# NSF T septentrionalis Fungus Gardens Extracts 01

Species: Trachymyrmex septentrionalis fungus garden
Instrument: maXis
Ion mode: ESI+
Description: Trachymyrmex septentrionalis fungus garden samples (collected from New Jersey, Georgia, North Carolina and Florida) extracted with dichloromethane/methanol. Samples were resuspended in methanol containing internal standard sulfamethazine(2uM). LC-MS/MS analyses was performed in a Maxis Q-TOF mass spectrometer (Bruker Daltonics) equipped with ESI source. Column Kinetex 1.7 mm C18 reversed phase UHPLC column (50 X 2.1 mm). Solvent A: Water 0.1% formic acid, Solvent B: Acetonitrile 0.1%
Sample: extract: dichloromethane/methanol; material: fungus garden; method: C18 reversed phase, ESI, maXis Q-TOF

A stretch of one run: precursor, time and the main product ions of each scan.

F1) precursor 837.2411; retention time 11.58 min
mz,intensity
239.0971,21
240.1008,18
299.0625,37
300.0622,36
355.0702,100
356.0682,54
357.0674,75
358.0662,14
359.0290,15
401.9880,13
415.0334,11
429.0894,13
430.0871,10
431.0895,17
504.1112,20
505.1023,14
705.5118,32
706.4925,24

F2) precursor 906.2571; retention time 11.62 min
mz,intensity
221.0870,32
225.0406,41
239.0967,28
281.0508,34
282.0507,11
299.0638,29
303.0263,11
341.0143,12
342.0144,17
353.2372,11
355.0700,100
356.0721,46
357.0627,11
359.0272,24
415.0423,17
429.0882,52
430.0930,16
431.0869,17

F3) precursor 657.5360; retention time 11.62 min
mz,intensity
190.8534,5
249.1593,8
263.2758,12
264.1216,12
311.3010,8
379.2460,100
380.2409,8
381.2552,13
415.4313,9
434.2458,5
438.3945,5
560.3575,8
560.5037,7
614.2810,5
626.7076,6
654.5644,6
655.5744,5

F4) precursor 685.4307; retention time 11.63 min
mz,intensity
191.1779,51
205.1008,49
241.1041,91
341.0119,88
349.2777,54
387.2326,47
418.2592,48
467.8207,57
497.2493,46
552.3305,88
554.8575,55
563.5099,53
584.4600,64
615.4885,100
616.5201,61
666.6284,45
681.5408,58
683.5539,74

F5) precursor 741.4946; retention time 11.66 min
mz,intensity
187.1508,2
195.0020,2
321.0083,2
419.3263,2
444.3026,2
497.2263,2
521.4480,2
563.3977,3
576.5027,2
594.3799,3
595.3901,2
596.3925,2
665.4249,2
720.5276,7
739.4412,6
739.4775,5
739.7936,2
741.4943,100

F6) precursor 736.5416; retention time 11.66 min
mz,intensity
329.2435,11
355.2757,5
377.1887,4
453.2237,6
467.2201,5
561.5037,5
577.4644,4
579.3603,22
580.3636,4
593.3739,29
594.3732,15
616.4844,6
717.5016,5
718.4917,7
719.5110,100
720.5172,33
721.5113,10
722.5458,6

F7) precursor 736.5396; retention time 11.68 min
mz,intensity
198.9756,4
237.1136,5
453.2186,16
486.9581,4
490.4024,4
540.5238,4
579.3644,6
580.3583,11
581.3649,5
593.3759,15
595.3844,7
688.3795,4
705.4996,5
717.4958,6
719.5148,100
720.5148,43
721.5204,7
733.6433,4

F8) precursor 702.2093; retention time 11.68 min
mz,intensity
251.0371,6
281.0508,3
281.2349,4
285.0060,4
300.0653,4
327.0784,23
341.0091,5
359.0225,4
453.2141,48
453.3720,5
454.2148,15
579.3559,100
579.4176,4
580.3644,22
581.3587,8
611.5497,4
631.5039,5
700.5366,5

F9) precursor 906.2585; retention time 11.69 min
mz,intensity
221.0860,17
225.0425,15
239.0942,41
240.0923,15
299.0622,57
300.0630,17
341.0140,19
355.0703,100
356.0647,22
357.0656,16
359.0298,77
360.0261,28
373.0747,13
417.0305,14
429.0887,92
430.0874,36
431.0805,17
489.0507,14

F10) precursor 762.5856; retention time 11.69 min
mz,intensity
235.1455,8
283.2666,9
325.1437,11
349.2331,12
453.2267,11
454.2190,14
519.3542,8
579.3579,97
580.3588,16
606.4622,16
607.2800,8
650.4637,9
651.4626,19
705.4926,100
706.5019,19
707.5002,12
760.5584,8
762.5842,64

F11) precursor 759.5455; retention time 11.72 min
mz,intensity
246.2286,46
305.0857,41
349.2270,83
393.2820,50
394.3314,53
433.3076,100
447.3153,45
495.3425,45
538.3280,60
579.3497,78
606.4633,55
650.4637,52
651.4702,50
705.5008,45
729.6131,42
741.9913,44
757.5598,43
759.5525,91

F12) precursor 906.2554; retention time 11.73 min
mz,intensity
221.0834,10
225.0434,9
239.0964,18
240.0947,11
281.0497,19
282.0520,8
299.0594,27
301.0575,13
341.0186,22
355.0691,100
356.0691,33
359.0285,36
361.0186,11
415.0339,14
429.0875,76
430.0882,22
431.0862,17
885.5574,8

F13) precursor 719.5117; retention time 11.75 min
mz,intensity
195.0027,21
327.0734,12
453.2183,34
454.2157,5
467.2304,3
472.2402,6
523.4727,11
524.4648,4
545.4555,4
579.3558,69
580.3632,12
593.3812,11
594.3668,10
603.5529,5
672.4307,4
705.5005,100
706.4980,39
719.5099,10

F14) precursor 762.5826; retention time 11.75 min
mz,intensity
239.1114,10
279.0805,10
349.2346,18
433.3099,17
434.3014,12
435.3237,12
453.2125,25
454.2163,12
494.3476,18
579.3569,45
580.3940,12
650.4572,38
705.4982,78
706.5126,24
758.5612,10
759.5533,12
760.5587,15
762.5891,100

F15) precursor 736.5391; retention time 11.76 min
mz,intensity
198.9757,8
327.0762,9
328.0812,6
423.0987,4
453.2115,14
467.2251,14
579.3628,8
580.3605,16
581.3616,4
593.3731,42
594.3796,13
639.3076,4
676.5715,4
717.4917,4
719.5111,100
720.5153,63
721.5220,14
733.6196,9

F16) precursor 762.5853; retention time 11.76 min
mz,intensity
279.0788,8
327.0734,11
336.2149,8
419.9877,10
429.3824,8
434.3187,13
453.2228,12
579.3550,53
598.3887,8
648.7796,9
650.4749,18
705.4936,34
706.4971,25
707.5133,11
713.5281,8
759.5455,19
760.5589,23
762.5863,100

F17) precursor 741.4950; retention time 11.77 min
mz,intensity
198.9767,2
231.1718,1
349.2558,1
363.3586,1
423.1795,1
454.2404,2
463.2854,1
485.4012,1
545.3438,1
577.5335,1
580.3777,3
594.3737,1
641.3762,1
720.5114,2
721.5199,3
738.6802,1
739.4499,4
741.4950,100

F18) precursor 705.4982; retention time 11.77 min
mz,intensity
215.1719,7
280.1702,7
281.0501,7
327.0771,10
355.0749,7
357.0666,11
376.1432,8
453.2200,55
454.2155,16
477.3983,7
505.3393,8
535.0839,7
579.3569,100
580.3619,28
591.4072,9
599.5273,7
703.5607,10
705.4977,79

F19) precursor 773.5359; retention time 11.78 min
mz,intensity
223.0637,94
227.0252,63
266.9981,99
299.0677,77
383.2628,67
430.2649,75
547.4849,63
593.4189,100
608.3859,74
642.5030,59
661.4321,85
705.5424,69
719.5193,72
720.4972,73
723.4963,73
729.5094,57
769.5196,80
770.4881,64

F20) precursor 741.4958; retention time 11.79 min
mz,intensity
198.9772,1
309.1890,1
312.3279,1
401.0317,1
468.2243,1
576.5138,1
579.3470,1
581.3588,1
595.3826,1
599.4917,1
676.5815,3
720.5223,6
721.5200,5
725.1772,1
738.5108,1
738.6798,1
739.4551,5
741.4949,100

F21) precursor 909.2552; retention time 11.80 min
mz,intensity
221.0795,16
225.0410,27
239.0979,25
281.0484,20
296.1108,19
299.0621,43
341.0167,31
355.0678,100
357.0716,24
359.0272,38
361.0303,22
415.0383,26
429.0870,50
430.0868,38
431.0776,31
432.0855,23
489.0515,16
905.5724,19

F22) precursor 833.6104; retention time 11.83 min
mz,intensity
225.1497,12
241.0861,11
267.0891,24
285.1039,12
341.0091,16
355.0763,17
356.0761,11
361.2378,13
391.2923,12
557.5451,14
705.4918,23
706.5157,21
718.6196,13
719.5098,15
773.5860,23
829.4084,14
831.5849,45
833.6107,100

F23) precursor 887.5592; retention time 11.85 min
mz,intensity
215.1633,10
225.1676,11
274.0454,9
533.2562,14
563.3704,11
575.2588,7
591.2476,7
594.2635,16
611.2455,7
686.3727,8
762.6373,9
764.5421,8
857.5519,8
869.5337,16
871.5756,8
885.5507,30
885.9382,9
887.5630,100

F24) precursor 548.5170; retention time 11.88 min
mz,intensity
221.0507,17
275.2457,6
283.2490,11
292.0894,8
336.0636,18
339.0286,14
385.2571,10
434.4639,12
474.9915,9
491.4227,7
528.4874,9
532.4687,10
545.3289,16
545.4537,12
546.4844,10
546.5377,6
548.5148,100

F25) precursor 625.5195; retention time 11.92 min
mz,intensity
195.0950,11
202.0984,7
245.1767,7
299.0576,9
347.2172,100
348.2211,9
355.0587,7
427.2373,8
456.3532,7
458.1961,8
484.3819,7
514.9955,7
622.5034,10
623.0800,10
623.4726,19
623.5148,9
623.6621,8
625.5164,25

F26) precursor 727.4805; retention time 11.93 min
mz,intensity
193.0950,2
304.2466,2
335.2174,4
412.3255,3
422.3493,2
433.3180,3
558.2459,3
580.3643,3
582.9977,2
603.5376,3
685.4443,4
706.4861,2
707.5209,4
724.5651,2
725.5286,2
725.6031,3
725.6444,2
727.4799,100

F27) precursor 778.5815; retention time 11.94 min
mz,intensity
177.1750,15
224.0721,12
233.1734,13
239.0687,13
299.0571,19
376.0739,12
447.2894,13
453.2399,13
467.8098,12
487.3243,11
593.3694,25
647.4626,12
719.5089,100
720.5273,57
720.5924,13
721.5093,15
741.4977,21
775.6100,15

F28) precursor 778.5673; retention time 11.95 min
mz,intensity
285.0070,8
298.0875,16
341.0169,11
355.0693,26
358.9315,10
374.1140,9
427.7986,10
467.2165,15
525.3562,10
579.3640,12
593.3757,22
594.3727,13
641.4272,8
719.5168,100
719.6447,15
720.5278,35
720.6047,16
741.4807,22

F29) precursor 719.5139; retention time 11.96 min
mz,intensity
195.0033,100
196.0089,7
327.0779,27
453.2169,40
454.2164,8
523.4641,15
524.4741,11
545.4390,7
546.4542,9
579.3633,54
580.3600,19
593.3787,50
594.3760,19
705.4912,16
706.5107,7
717.4347,6
717.4824,21
719.5061,36

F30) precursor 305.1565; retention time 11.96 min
mz,intensity
204.8543,20
212.2432,8
303.1405,10
303.1797,7
305.1570,100
